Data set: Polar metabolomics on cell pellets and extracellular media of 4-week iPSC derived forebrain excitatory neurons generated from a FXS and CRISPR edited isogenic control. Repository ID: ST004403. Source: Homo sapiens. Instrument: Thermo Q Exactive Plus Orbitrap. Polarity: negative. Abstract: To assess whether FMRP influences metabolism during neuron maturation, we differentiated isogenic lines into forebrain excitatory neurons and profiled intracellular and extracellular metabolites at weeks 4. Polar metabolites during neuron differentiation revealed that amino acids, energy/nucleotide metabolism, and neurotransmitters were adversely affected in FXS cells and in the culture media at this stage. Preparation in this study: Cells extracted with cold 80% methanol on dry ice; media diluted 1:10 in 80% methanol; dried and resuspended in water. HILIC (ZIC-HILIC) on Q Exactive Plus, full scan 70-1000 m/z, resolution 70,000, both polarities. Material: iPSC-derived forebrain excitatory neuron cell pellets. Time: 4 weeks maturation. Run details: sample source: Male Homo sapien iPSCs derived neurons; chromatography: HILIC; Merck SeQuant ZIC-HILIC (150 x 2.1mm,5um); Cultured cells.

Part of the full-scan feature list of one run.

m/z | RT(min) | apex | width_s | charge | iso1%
135.030 | 2.23 | 1.1e6 | 8 | - | -
74.023 | 2.23 | 1.0e6 | 28 | - | -
119.060 | 2.23 | 1.0e6 | 27 | - | -
120.019 | 2.23 | 1.0e6 | 16 | - | -
152.046 | 2.23 | 9.5e5 | 17 | - | -
160.062 | 2.23 | 9.1e5 | 8 | - | -
151.050 | 2.23 | 7.1e5 | 28 | - | -
188.094 | 2.23 | 6.7e5 | 21 | - | -
151.062 | 2.23 | 6.6e5 | 16 | - | -
73.016 | 2.23 | 6.1e5 | 23 | - | -
162.030 | 2.23 | 6.0e5 | 18 | - | -
155.071 | 2.23 | 5.8e5 | 20 | - | -
193.086 | 2.23 | 5.2e5 | 20 | - | -
115.029 | 2.23 | 5.0e5 | 18 | - | -
92.032 | 2.23 | 4.8e5 | 23 | - | -
177.055 | 2.23 | 3.7e5 | 20 | - | -
153.030 | 2.23 | 3.7e5 | 20 | - | -
123.067 | 2.23 | 3.5e5 | 17 | - | -
99.044 | 2.23 | 3.1e5 | 28 | - | -
96.044 | 2.23 | 3.1e5 | 34 | - | -
141.030 | 2.23 | 2.8e5 | 13 | - | -
241.108 | 2.23 | 2.6e5 | 17 | - | -
167.057 | 2.23 | 2.5e5 | 8 | - | -
122.024 | 2.23 | 2.3e5 | 28 | - | -
215.057 | 2.23 | 2.1e5 | 8 | - | -
72.992 | 2.23 | 2.0e5 | 14 | - | -
556.327 | 2.24 | 3.4e5 | 10 | 1 | 33
296.127 | 2.24 | 1.6e5 | 13 | - | -
134.071 | 2.26 | 1.1e6 | 18 | - | -
97.039 | 2.26 | 1.1e6 | 23 | - | -
94.003 | 2.26 | 1.1e6 | 7 | - | -
104.024 | 2.26 | 5.0e5 | 7 | - | -
115.014 | 2.26 | 4.9e5 | 7 | - | -
118.004 | 2.26 | 4.9e5 | 18 | - | -
100.998 | 2.26 | 4.1e5 | 17 | - | -
109.003 | 2.26 | 3.8e5 | 8 | - | -
100.003 | 2.26 | 3.3e5 | 7 | - | -
116.034 | 2.26 | 3.1e5 | 16 | - | -
154.061 | 2.26 | 2.9e5 | 23 | - | -
84.019 | 2.26 | 2.8e5 | 6 | - | -
168.041 | 2.26 | 2.6e5 | 6 | - | -
125.071 | 2.26 | 2.6e5 | 21 | - | -
227.129 | 2.26 | 2.1e5 | 25 | - | -
84.044 | 2.26 | 2.0e5 | 9 | - | -
102.055 | 2.26 | 1.8e5 | 6 | - | -
215.048 | 2.26 | 1.4e5 | 6 | - | -
119.049 | 2.28 | 4.5e5 | 6 | - | -
147.084 | 2.30 | 4.8e5 | 17 | - | -
234.114 | 2.30 | 3.9e5 | 8 | - | -
722.515 | 2.30 | 2.3e5 | 6 | - | -
243.124 | 2.30 | 1.9e5 | 11 | - | -
267.124 | 2.30 | 1.8e5 | 24 | - | -
139.075 | 2.30 | 1.5e5 | 6 | - | -
121.028 | 2.33 | 3.3e5 | 11 | - | -
752.560 | 2.33 | 1.8e5 | 7 | - | -
161.082 | 2.35 | 1.2e6 | 18 | - | -
117.020 | 2.35 | 1.1e6 | 18 | - | -
150.030 | 2.35 | 1.1e6 | 18 | - | -
165.077 | 2.35 | 9.2e5 | 23 | - | -
139.050 | 2.35 | 8.4e5 | 18 | - | -
135.067 | 2.35 | 8.1e5 | 18 | - | -
100.039 | 2.35 | 7.6e5 | 24 | - | -
98.035 | 2.35 | 7.0e5 | 7 | - | -
76.987 | 2.35 | 6.8e5 | 16 | - | -
140.046 | 2.35 | 6.6e5 | 20 | - | -
113.035 | 2.35 | 6.5e5 | 28 | - | -
94.029 | 2.35 | 6.3e5 | 28 | - | -
179.057 | 2.35 | 5.9e5 | 18 | - | -
110.024 | 2.35 | 5.8e5 | 20 | - | -
137.046 | 2.35 | 5.5e5 | 16 | - | -
79.029 | 2.35 | 5.2e5 | 14 | - | -
94.040 | 2.35 | 5.1e5 | 17 | - | -
117.045 | 2.35 | 5.1e5 | 18 | - | -
97.003 | 2.35 | 5.0e5 | 7 | - | -
112.039 | 2.35 | 4.8e5 | 57 | - | -
172.070 | 2.35 | 4.7e5 | 18 | - | -
95.060 | 2.35 | 4.4e5 | 24 | - | -
132.039 | 2.35 | 4.1e5 | 20 | - | -
180.077 | 2.35 | 4.1e5 | 7 | - | -
93.045 | 2.35 | 4.0e5 | 14 | - | -
137.071 | 2.35 | 3.1e5 | 14 | - | -
126.030 | 2.35 | 2.9e5 | 17 | - | -
217.084 | 2.35 | 2.8e5 | 6 | - | -
141.066 | 2.35 | 2.8e5 | 23 | - | -
151.039 | 2.35 | 2.8e5 | 24 | - | -
152.082 | 2.35 | 2.6e5 | 18 | - | -
214.109 | 2.35 | 2.6e5 | 9 | - | -
206.068 | 2.35 | 2.4e5 | 10 | - | -
134.054 | 2.35 | 2.3e5 | 9 | - | -
167.057 | 2.35 | 2.0e5 | 11 | - | -
99.055 | 2.35 | 2.0e5 | 17 | - | -
415.140 | 2.35 | 2.7e5 | 9 | 1 | 26
307.134 | 2.35 | 2.5e5 | 7 | - | -
391.286 | 2.35 | 1.8e5 | 9 | 1 | 24
76.003 | 2.37 | 7.8e5 | 23 | - | -
301.121 | 2.37 | 7.5e5 | 7 | 1 | 13
176.046 | 2.37 | 6.1e5 | 20 | - | -
185.118 | 2.37 | 3.8e5 | 16 | - | -
146.046 | 2.37 | 3.8e5 | 10 | - | -
149.082 | 2.37 | 3.7e5 | 18 | - | -
119.035 | 2.37 | 3.7e5 | 7 | - | -
212.058 | 2.37 | 3.4e5 | 9 | - | -
199.098 | 2.37 | 3.3e5 | 18 | - | -
141.091 | 2.37 | 3.2e5 | 26 | - | -
131.043 | 2.37 | 3.1e5 | 18 | - | -
229.108 | 2.37 | 2.8e5 | 9 | - | -
174.041 | 2.37 | 2.6e5 | 9 | - | -
207.088 | 2.37 | 2.4e5 | 10 | - | -
164.057 | 2.37 | 2.3e5 | 11 | - | -
220.084 | 2.37 | 2.3e5 | 5 | - | -
186.042 | 2.37 | 2.3e5 | 14 | - | -
215.068 | 2.37 | 2.1e5 | 7 | - | -
217.109 | 2.37 | 2.1e5 | 9 | - | -
160.087 | 2.37 | 2.0e5 | 10 | - | -
181.051 | 2.37 | 2.0e5 | 7 | - | -
256.121 | 2.37 | 1.5e5 | 7 | - | -
256.096 | 2.37 | 1.4e5 | 13 | - | -
237.124 | 2.38 | 9.5e5 | 9 | 1 | 12
447.131 | 2.38 | 2.2e5 | 7 | 1 | 27
524.208 | 2.40 | 1.1e6 | 5 | 1 | 26
171.102 | 2.40 | 1.0e6 | 11 | - | -
163.076 | 2.40 | 8.2e5 | 18 | - | -
127.075 | 2.40 | 5.2e5 | 11 | - | -
215.093 | 2.40 | 5.2e5 | 11 | - | -
554.219 | 2.40 | 4.5e5 | 5 | 1 | 28
285.127 | 2.40 | 4.4e5 | 5 | 1 | 25
187.097 | 2.40 | 3.8e5 | 11 | - | -
201.113 | 2.40 | 3.8e5 | 16 | - | -
586.245 | 2.40 | 2.7e5 | 6 | 1 | 33
173.118 | 2.40 | 2.3e5 | 16 | - | -
183.102 | 2.40 | 2.2e5 | 10 | - | -
259.119 | 2.40 | 2.1e5 | 7 | - | -
169.086 | 2.40 | 2.0e5 | 14 | - | -
207.012 | 2.40 | 1.8e5 | 10 | - | -
133.065 | 2.40 | 1.7e5 | 37 | - | -
257.140 | 2.40 | 1.7e5 | 13 | - | -
123.044 | 2.40 | 1.7e5 | 37 | - | -
277.614 | 2.40 | 1.5e5 | 4 | - | -
243.088 | 2.40 | 1.4e5 | 6 | - | -
277.130 | 2.40 | 1.3e5 | 6 | - | -
542.219 | 2.40 | 5.8e5 | 6 | 1 | 29
486.140 | 2.40 | 3.4e5 | 5 | - | -
522.192 | 2.40 | 2.1e5 | 6 | 1 | 38
572.229 | 2.40 | 1.6e5 | 7 | 1 | 24
149.060 | 2.42 | 7.7e5 | 9 | - | -
119.049 | 2.42 | 5.7e5 | 10 | - | -
157.086 | 2.42 | 5.5e5 | 11 | - | -
212.005 | 2.42 | 5.4e5 | 16 | - | -
163.039 | 2.42 | 4.6e5 | 16 | - | -
236.092 | 2.42 | 3.9e5 | 5 | - | -
120.900 | 2.42 | 3.6e5 | 20 | - | -
151.076 | 2.42 | 3.5e5 | 17 | - | -
143.070 | 2.42 | 3.1e5 | 80 | - | -
159.084 | 2.42 | 3.0e5 | 14 | - | -
145.086 | 2.42 | 2.4e5 | 9 | - | -
181.086 | 2.42 | 1.9e5 | 14 | - | -
209.082 | 2.42 | 1.9e5 | 6 | - | -
225.113 | 2.42 | 1.8e5 | 6 | - | -
179.071 | 2.42 | 1.5e5 | 9 | - | -
214.963 | 2.42 | 1.5e5 | 14 | - | -
261.135 | 2.42 | 1.4e5 | 6 | - | -
192.066 | 2.42 | 1.3e5 | 19 | - | -
116.906 | 2.44 | 1.1e6 | 20 | - | -
80.964 | 2.44 | 9.2e5 | 166 | - | -
171.011 | 2.44 | 5.6e5 | 23 | - | -
160.896 | 2.44 | 5.2e5 | 19 | - | -
197.968 | 2.44 | 5.0e5 | 22 | - | -
162.893 | 2.44 | 4.8e5 | 20 | - | -
107.037 | 2.44 | 4.2e5 | 7 | - | -
107.049 | 2.44 | 1.9e5 | 23 | - | -
169.123 | 2.44 | 1.7e5 | 11 | - | -
164.890 | 2.44 | 1.7e5 | 17 | - | -
235.074 | 2.44 | 1.6e5 | 4 | - | -
213.186 | 2.44 | 1.5e5 | 50 | - | -
182.057 | 2.44 | 1.4e5 | 6 | - | -
420.070 | 2.47 | 2.4e5 | 50 | - | -
131.070 | 2.47 | 1.8e5 | 39 | - | -
111.044 | 2.47 | 1.4e5 | 11 | - | -
299.114 | 2.49 | 4.0e5 | 20 | 1 | 14
229.941 | 2.49 | 2.6e5 | 11 | - | -
97.028 | 2.49 | 1.6e5 | 22 | - | -
146.024 | 2.54 | 2.6e5 | 20 | - | -
190.054 | 2.66 | 7.2e5 | 48 | - | -
150.001 | 2.66 | 1.9e5 | 24 | - | -
135.039 | 2.66 | 1.3e5 | 23 | - | -
149.000 | 2.76 | 1.5e5 | 22 | - | -
165.978 | 2.80 | 3.4e5 | 17 | - | -
97.065 | 2.83 | 1.5e5 | 48 | - | -
115.039 | 2.85 | 5.5e5 | 40 | - | -
102.063 | 2.85 | 4.1e5 | 42 | - | -
134.046 | 2.85 | 2.7e5 | 10 | - | -
117.019 | 2.88 | 2.6e5 | 6 | - | -
228.089 | 2.88 | 2.1e5 | 4 | 1 | 2
84.027 | 2.88 | 1.4e5 | 12 | - | -
132.048 | 2.93 | 1.1e6 | 32 | - | -
98.948 | 2.93 | 7.1e5 | 12 | - | -
134.046 | 2.93 | 2.6e5 | 13 | - | -
180.015 | 2.95 | 6.7e5 | 30 | - | -
222.100 | 2.95 | 5.7e5 | 23 | 1 | 10
166.054 | 3.00 | 9.6e5 | 25 | - | -
194.104 | 3.00 | 3.2e5 | 26 | - | -
135.011 | 3.14 | 5.6e5 | 23 | - | -
354.053 | 3.14 | 2.7e5 | 21 | - | -
82.945 | 3.17 | 1.6e5 | 23 | - | -
128.932 | 3.21 | 6.3e5 | 25 | - | -
126.935 | 3.24 | 9.8e5 | 25 | - | -
184.069 | 3.26 | 1.7e5 | 20 | - | -
139.075 | 3.29 | 2.0e5 | 20 | - | -
117.020 | 3.29 | 2.0e5 | 6 | - | -
99.008 | 3.31 | 2.3e5 | 48 | - | -
176.038 | 3.33 | 3.7e5 | 39 | - | -
117.019 | 3.33 | 2.5e5 | 6 | - | -
117.055 | 3.36 | 2.8e5 | 40 | - | -
166.054 | 3.43 | 1.0e6 | 55 | - | -
169.975 | 3.43 | 1.7e5 | 16 | - | -
111.055 | 3.45 | 8.6e5 | 30 | - | -
165.077 | 3.45 | 4.9e5 | 23 | - | -
96.008 | 3.45 | 4.7e5 | 24 | - | -
179.057 | 3.45 | 3.3e5 | 7 | - | -
237.089 | 3.45 | 3.3e5 | 9 | - | -
158.035 | 3.45 | 3.2e5 | 9 | - | -
76.987 | 3.45 | 3.0e5 | 7 | - | -
226.073 | 3.45 | 2.1e5 | 9 | 1 | 3
183.974 | 3.45 | 2.0e5 | 19 | - | -
220.084 | 3.45 | 1.6e5 | 5 | - | -
126.030 | 3.45 | 1.6e5 | 22 | - | -
219.088 | 3.45 | 1.6e5 | 17 | - | -
217.084 | 3.45 | 1.4e5 | 7 | - | -
93.008 | 3.48 | 1.1e6 | 7 | - | -
110.035 | 3.48 | 1.1e6 | 17 | - | -
162.066 | 3.48 | 1.1e6 | 16 | 1 | 10
144.056 | 3.48 | 1.0e6 | 17 | 1 | 8
198.078 | 3.48 | 1.0e6 | 9 | 1 | 10
172.062 | 3.48 | 1.0e6 | 16 | - | -
121.040 | 3.48 | 1.0e6 | 24 | - | -
95.024 | 3.48 | 9.9e5 | 23 | - | -
146.071 | 3.48 | 9.7e5 | 22 | - | -
189.078 | 3.48 | 9.7e5 | 22 | 1 | 10
108.019 | 3.48 | 8.7e5 | 14 | - | -
149.046 | 3.48 | 8.6e5 | 14 | - | -
146.035 | 3.48 | 8.6e5 | 9 | - | -
173.083 | 3.48 | 8.5e5 | 23 | - | -
202.073 | 3.48 | 8.2e5 | 16 | - | -
173.046 | 3.48 | 8.1e5 | 20 | - | -
187.062 | 3.48 | 8.0e5 | 16 | - | -
138.066 | 3.48 | 8.0e5 | 24 | - | -
177.077 | 3.48 | 7.9e5 | 20 | - | -
108.056 | 3.48 | 7.7e5 | 23 | - | -
96.055 | 3.48 | 7.4e5 | 23 | - | -
114.019 | 3.48 | 7.3e5 | 24 | - | -
160.051 | 3.48 | 7.3e5 | 14 | - | -
125.035 | 3.48 | 7.1e5 | 26 | - | -
161.046 | 3.48 | 7.0e5 | 7 | - | -
116.024 | 3.48 | 7.0e5 | 7 | - | -
213.089 | 3.48 | 6.7e5 | 16 | - | -
111.019 | 3.48 | 6.3e5 | 16 | - | -
119.024 | 3.48 | 6.1e5 | 12 | - | -
135.055 | 3.48 | 6.0e5 | 22 | - | -
216.089 | 3.48 | 5.9e5 | 16 | - | -
210.078 | 3.48 | 5.9e5 | 20 | - | -
89.013 | 3.48 | 5.8e5 | 20 | - | -
158.046 | 3.48 | 5.7e5 | 16 | - | -
214.073 | 3.48 | 5.7e5 | 7 | - | -
184.062 | 3.48 | 5.7e5 | 20 | - | -
185.083 | 3.48 | 5.5e5 | 16 | - | -
164.046 | 3.48 | 5.5e5 | 17 | - | -
134.071 | 3.48 | 5.4e5 | 16 | - | -
190.073 | 3.48 | 5.4e5 | 14 | - | -
97.039 | 3.48 | 5.3e5 | 32 | - | -
201.078 | 3.48 | 5.3e5 | 14 | - | -
117.020 | 3.48 | 5.2e5 | 7 | - | -
200.094 | 3.48 | 5.1e5 | 17 | - | -
150.030 | 3.48 | 5.1e5 | 16 | - | -
119.060 | 3.48 | 5.1e5 | 23 | - | -
120.019 | 3.48 | 5.0e5 | 7 | - | -
161.082 | 3.48 | 4.9e5 | 16 | - | -
196.062 | 3.48 | 4.7e5 | 10 | - | -
135.067 | 3.48 | 4.7e5 | 17 | - | -
94.003 | 3.48 | 4.6e5 | 7 | - | -
152.046 | 3.48 | 4.6e5 | 16 | - | -
123.019 | 3.48 | 4.6e5 | 9 | - | -
228.089 | 3.48 | 4.5e5 | 8 | - | -
147.030 | 3.48 | 4.5e5 | 7 | - | -
138.030 | 3.48 | 4.5e5 | 16 | - | -
174.077 | 3.48 | 4.5e5 | 39 | - | -
212.094 | 3.48 | 4.5e5 | 20 | - | -
135.030 | 3.48 | 4.5e5 | 9 | - | -
156.056 | 3.48 | 4.3e5 | 20 | - | -
188.057 | 3.48 | 4.3e5 | 16 | - | -
166.061 | 3.48 | 4.2e5 | 24 | - | -
174.067 | 3.48 | 4.2e5 | 19 | - | -
191.057 | 3.48 | 4.1e5 | 19 | - | -
178.061 | 3.48 | 4.1e5 | 20 | - | -
155.035 | 3.48 | 4.0e5 | 9 | - | -
164.082 | 3.48 | 4.0e5 | 20 | - | -
200.057 | 3.48 | 4.0e5 | 22 | - | -
158.072 | 3.48 | 4.0e5 | 16 | - | -
211.073 | 3.48 | 3.9e5 | 9 | - | -
139.050 | 3.48 | 3.8e5 | 14 | - | -
203.093 | 3.48 | 3.8e5 | 20 | - | -
162.078 | 3.48 | 3.7e5 | 7 | - | -
76.003 | 3.48 | 3.7e5 | 7 | - | -
151.050 | 3.48 | 3.7e5 | 16 | - | -
159.030 | 3.48 | 3.6e5 | 10 | - | -
160.062 | 3.48 | 3.5e5 | 14 | - | -
140.046 | 3.48 | 3.4e5 | 16 | - | -
94.029 | 3.48 | 3.3e5 | 24 | - | -
191.093 | 3.48 | 3.3e5 | 20 | - | -
142.040 | 3.48 | 3.2e5 | 13 | - | -
169.051 | 3.48 | 3.2e5 | 16 | - | -
110.024 | 3.48 | 3.2e5 | 32 | - | -
205.073 | 3.48 | 3.2e5 | 14 | - | -
241.084 | 3.48 | 3.1e5 | 7 | - | -
176.046 | 3.48 | 3.1e5 | 16 | - | -
162.030 | 3.48 | 3.1e5 | 7 | - | -
243.100 | 3.48 | 3.0e5 | 9 | - | -
176.082 | 3.48 | 3.0e5 | 16 | - | -
115.014 | 3.48 | 3.0e5 | 7 | - | -
193.072 | 3.48 | 3.0e5 | 9 | - | -
151.062 | 3.48 | 3.0e5 | 16 | - | -
127.050 | 3.48 | 3.0e5 | 26 | - | -
115.029 | 3.48 | 2.9e5 | 17 | - | -
135.019 | 3.48 | 2.9e5 | 14 | - | -
143.036 | 3.48 | 2.9e5 | 7 | - | -
203.057 | 3.48 | 2.8e5 | 9 | - | -
100.998 | 3.48 | 2.8e5 | 7 | - | -
199.062 | 3.48 | 2.8e5 | 14 | - | -
185.046 | 3.48 | 2.8e5 | 16 | - | -
98.035 | 3.48 | 2.7e5 | 9 | - | -
177.041 | 3.48 | 2.6e5 | 20 | - | -
242.105 | 3.48 | 2.6e5 | 9 | - | -
224.094 | 3.48 | 2.6e5 | 9 | - | -
199.073 | 3.48 | 2.5e5 | 16 | - | -
176.057 | 3.48 | 2.5e5 | 7 | - | -
117.045 | 3.48 | 2.4e5 | 7 | - | -
137.046 | 3.48 | 2.4e5 | 9 | - | -
104.024 | 3.48 | 2.4e5 | 10 | - | -
182.047 | 3.48 | 2.4e5 | 9 | - | -
97.003 | 3.48 | 2.3e5 | 6 | - | -
217.073 | 3.48 | 2.3e5 | 14 | - | -
79.029 | 3.48 | 2.2e5 | 14 | - | -
172.051 | 3.48 | 2.2e5 | 16 | - | -
170.046 | 3.48 | 2.1e5 | 14 | - | -
251.105 | 3.48 | 2.1e5 | 8 | - | -
149.035 | 3.48 | 2.0e5 | 14 | - | -
215.093 | 3.48 | 2.0e5 | 16 | - | -
212.057 | 3.48 | 2.0e5 | 7 | - | -
201.089 | 3.48 | 2.0e5 | 14 | - | -
213.078 | 3.48 | 2.0e5 | 16 | - | -
94.040 | 3.48 | 2.0e5 | 16 | - | -
187.073 | 3.48 | 1.9e5 | 7 | - | -
189.041 | 3.48 | 1.9e5 | 9 | - | -
93.045 | 3.48 | 1.9e5 | 29 | - | -
106.044 | 3.48 | 1.9e5 | 6 | - | -
190.062 | 3.48 | 1.8e5 | 14 | - | -
154.061 | 3.48 | 1.8e5 | 23 | - | -
73.016 | 3.48 | 1.8e5 | 32 | - | -
95.060 | 3.48 | 1.8e5 | 33 | - | -
180.077 | 3.48 | 1.8e5 | 14 | - | -
269.116 | 3.48 | 1.7e5 | 13 | - | -
218.068 | 3.48 | 1.7e5 | 20 | - | -
100.003 | 3.48 | 1.7e5 | 14 | - | -
153.030 | 3.48 | 1.7e5 | 17 | - | -
240.089 | 3.48 | 1.7e5 | 9 | - | -
197.083 | 3.48 | 1.7e5 | 20 | - | -
137.071 | 3.48 | 1.7e5 | 30 | - | -
108.032 | 3.48 | 1.7e5 | 24 | - | -
149.082 | 3.48 | 1.6e5 | 24 | - | -
192.077 | 3.48 | 1.6e5 | 13 | - | -
141.030 | 3.48 | 1.6e5 | 16 | - | -
119.035 | 3.48 | 1.6e5 | 9 | - | -
197.058 | 3.48 | 1.6e5 | 14 | - | -
141.020 | 3.48 | 1.5e5 | 6 | - | -
141.066 | 3.48 | 1.5e5 | 26 | - | -
96.044 | 3.48 | 1.5e5 | 27 | - | -
207.088 | 3.48 | 1.5e5 | 9 | - | -
271.095 | 3.48 | 1.4e5 | 7 | - | -
125.071 | 3.48 | 1.4e5 | 27 | - | -
84.019 | 3.48 | 1.4e5 | 10 | - | -
119.048 | 3.48 | 1.4e5 | 6 | - | -
249.090 | 3.48 | 1.4e5 | 7 | - | -
179.093 | 3.48 | 1.4e5 | 6 | - | -
230.105 | 3.50 | 3.0e5 | 8 | - | -
229.084 | 3.50 | 2.3e5 | 8 | - | -
232.084 | 3.50 | 2.1e5 | 8 | - | -
267.100 | 3.50 | 1.7e5 | 9 | 1 | 4
155.045 | 3.50 | 1.4e5 | 13 | - | -
162.959 | 3.53 | 2.0e5 | 97 | - | -
116.927 | 3.55 | 2.2e5 | 118 | - | -
100.984 | 3.55 | 1.5e5 | 141 | - | -
89.023 | 3.57 | 8.7e5 | 17 | - | -
133.991 | 3.57 | 2.6e5 | 17 | - | -
133.059 | 3.60 | 4.7e5 | 24 | - | -
255.100 | 3.60 | 2.2e5 | 7 | - | -
257.116 | 3.60 | 1.6e5 | 7 | - | -
244.084 | 3.60 | 1.4e5 | 7 | - | -
137.035 | 3.62 | 9.5e5 | 22 | - | -
225.089 | 3.62 | 6.1e5 | 7 | - | -
117.020 | 3.62 | 5.6e5 | 9 | - | -
239.105 | 3.62 | 3.2e5 | 7 | 1 | 4
